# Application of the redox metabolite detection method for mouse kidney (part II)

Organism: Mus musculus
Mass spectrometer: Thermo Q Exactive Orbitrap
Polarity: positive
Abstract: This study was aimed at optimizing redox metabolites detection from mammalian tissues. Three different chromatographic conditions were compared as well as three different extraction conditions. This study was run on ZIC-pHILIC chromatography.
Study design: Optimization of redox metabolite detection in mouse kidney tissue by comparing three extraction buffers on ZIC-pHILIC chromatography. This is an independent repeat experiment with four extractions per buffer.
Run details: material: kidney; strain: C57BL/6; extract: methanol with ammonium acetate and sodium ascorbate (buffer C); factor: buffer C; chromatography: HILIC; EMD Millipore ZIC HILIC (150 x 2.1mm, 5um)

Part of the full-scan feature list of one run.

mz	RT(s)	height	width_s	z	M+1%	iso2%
308.117	289	8.0e5	41	2	29	-
180.032	289	2.8e5	25	-	-	-
146.081	289	1.8e5	34	-	-	-
285.051	289	1.2e5	46	-	-	-
518.322	289	1.1e5	24	-	-	-
412.163	289	1.0e5	27	-	-	-
246.062	289	8.2e4	33	-	-	-
465.377	289	8.1e4	31	-	-	-
354.285	289	7.2e4	13	-	-	-
233.059	289	7.0e4	18	-	-	-
438.093	290	7.8e5	27	1	21	34
285.155	290	3.3e5	28	-	-	-
289.041	290	3.2e5	25	-	-	-
454.067	290	3.1e5	21	-	-	-
344.207	290	1.7e5	35	-	-	-
434.146	290	1.4e5	25	-	-	-
456.064	290	1.3e5	21	-	-	-
240.142	290	1.3e5	136	-	-	-
350.326	290	8.8e4	30	-	-	-
236.113	290	8.6e4	12	-	-	-
573.493	290	7.0e4	12	-	-	-
129.105	292	7.4e5	6	-	-	-
166.079	292	2.1e5	12	-	-	-
193.083	292	2.0e5	25	-	-	-
143.081	292	1.4e5	53	-	-	-
168.093	292	1.4e5	18	-	-	-
74.098	292	1.1e5	49	-	-	-
533.110	292	9.8e4	13	-	-	-
210.050	292	9.4e4	22	-	-	-
182.190	292	8.5e4	12	-	-	-
261.121	292	7.4e4	18	-	-	-
267.058	293	5.6e5	13	-	-	-
283.032	293	3.3e5	13	-	-	-
305.014	293	1.7e5	21	-	-	-
298.114	295	8.8e5	25	1	15	-
318.191	295	6.4e5	24	1	17	-
234.077	295	4.5e5	22	-	-	-
540.087	295	4.3e5	18	1	20	-
255.145	295	3.9e5	29	-	-	-
181.053	295	3.3e5	18	-	-	-
